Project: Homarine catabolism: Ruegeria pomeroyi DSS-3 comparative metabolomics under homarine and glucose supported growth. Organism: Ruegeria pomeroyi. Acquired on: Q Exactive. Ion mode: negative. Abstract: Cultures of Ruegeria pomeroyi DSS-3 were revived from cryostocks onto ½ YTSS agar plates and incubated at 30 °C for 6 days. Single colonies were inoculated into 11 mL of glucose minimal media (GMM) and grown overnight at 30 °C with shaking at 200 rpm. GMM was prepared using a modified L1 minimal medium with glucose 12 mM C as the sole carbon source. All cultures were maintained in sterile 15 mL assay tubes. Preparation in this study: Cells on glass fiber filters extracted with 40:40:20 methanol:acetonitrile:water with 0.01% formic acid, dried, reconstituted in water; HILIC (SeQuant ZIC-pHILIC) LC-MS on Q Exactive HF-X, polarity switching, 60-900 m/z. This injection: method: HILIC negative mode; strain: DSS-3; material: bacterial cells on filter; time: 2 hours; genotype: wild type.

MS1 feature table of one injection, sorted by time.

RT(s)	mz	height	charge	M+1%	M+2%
1422	61.115	1.9e5	-	-	-
1422	112.014	1.6e5	-	-	-
1422	121.028	1.2e5	-	-	-
1422	80.013	9.4e4	-	-	-
1422	176.065	8.6e4	-	-	-
1422	80.024	8.2e4	-	-	-
1423	106.016	9.6e4	-	-	-
1423	226.816	9.5e4	-	-	-
1423	156.056	9.4e4	-	-	-
1423	195.088	8.8e4	-	-	-
1423	174.041	8.0e4	-	-	-
1423	234.063	5.9e4	-	-	-
1423	225.063	5.0e4	-	-	-
1424	135.019	3.0e5	-	-	-
1425	61.009	1.0e5	-	-	-
1425	215.068	7.3e4	-	-	-
1426	61.036	1.0e5	-	-	-
1426	154.959	8.5e4	-	-	-
1426	113.023	7.8e4	-	-	-
1426	163.070	6.3e4	-	-	-
1427	112.003	3.1e5	-	-	-
1427	61.002	1.5e5	-	-	-
1427	199.073	5.7e4	-	-	-
1427	190.081	5.0e4	-	-	-
1428	84.027	2.7e5	-	-	-
1428	151.033	6.0e4	-	-	-
1428	290.090	5.1e4	-	-	-
1429	184.062	1.1e5	-	-	-
1429	146.046	9.2e4	-	-	-
1429	271.095	7.4e4	-	-	-
1429	243.100	4.8e4	-	-	-
1429	70.029	4.5e4	-	-	-
1429	146.071	1.6e5	-	-	-
1429	164.082	1.5e5	-	-	-
1429	262.095	8.8e4	-	-	-
1429	236.079	8.6e4	-	-	-
1429	230.104	8.0e4	-	-	-
1429	181.061	7.5e4	-	-	-
1429	274.095	6.6e4	-	-	-
1429	211.083	6.6e4	-	-	-
1429	220.072	6.6e4	-	-	-
1429	240.089	6.0e4	-	-	-
1429	228.070	5.8e4	-	-	-
1429	120.032	5.5e4	-	-	-
1429	149.071	4.4e4	-	-	-
1430	144.056	2.3e5	-	-	-
1430	203.093	1.1e5	-	-	-
1430	139.025	7.0e4	-	-	-
1430	140.054	6.7e4	-	-	-
1430	188.954	6.4e4	-	-	-
1431	133.059	1.3e5	-	-	-
1431	185.046	1.2e5	-	-	-
1431	260.079	8.9e4	-	-	-
1431	258.100	8.4e4	-	-	-
1431	93.020	8.1e4	-	-	-
1431	149.082	7.5e4	-	-	-
1431	124.059	7.4e4	-	-	-
1431	237.063	7.3e4	-	-	-
1431	170.046	5.9e4	-	-	-
1431	280.906	5.8e4	-	-	-
1431	241.084	5.6e4	-	-	-
1431	222.063	4.9e4	-	-	-
1432	149.054	2.1e5	-	-	-
1432	123.030	2.0e5	-	-	-
1432	198.078	1.2e5	-	-	-
1432	219.052	1.2e5	-	-	-
1432	155.057	9.1e4	-	-	-
1432	174.078	8.1e4	-	-	-
1432	63.999	7.5e4	-	-	-
1432	118.013	6.7e4	-	-	-
1432	125.046	6.4e4	-	-	-
1432	247.084	6.2e4	-	-	-
1433	96.968	2.0e5	-	-	-
1433	214.080	1.3e5	-	-	-
1433	84.044	9.3e4	-	-	-
1433	192.052	8.8e4	-	-	-
1433	179.046	8.1e4	-	-	-
1434	164.057	1.1e5	-	-	-
1434	185.082	8.2e4	-	-	-
1434	155.009	7.9e4	-	-	-
1434	120.027	7.5e4	-	-	-
1434	179.065	6.3e4	-	-	-
1434	171.138	5.2e4	-	-	-
1435	156.056	8.0e4	-	-	-
1435	76.990	7.9e4	-	-	-
1435	64.018	7.6e4	-	-	-
1435	141.049	7.1e4	-	-	-
1436	84.021	7.3e4	-	-	-
1436	183.052	5.6e4	-	-	-
1437	87.027	6.9e4	-	-	-
1437	259.095	6.3e4	-	-	-
1437	152.034	4.8e4	-	-	-
1439	121.059	7.3e4	-	-	-
1439	167.065	7.3e4	-	-	-
1439	172.976	5.1e4	-	-	-
1440	219.088	1.5e5	-	-	-
1440	229.073	8.7e4	-	-	-
1440	229.084	7.9e4	-	-	-
1440	151.033	7.8e4	-	-	-
1440	201.041	7.1e4	-	-	-
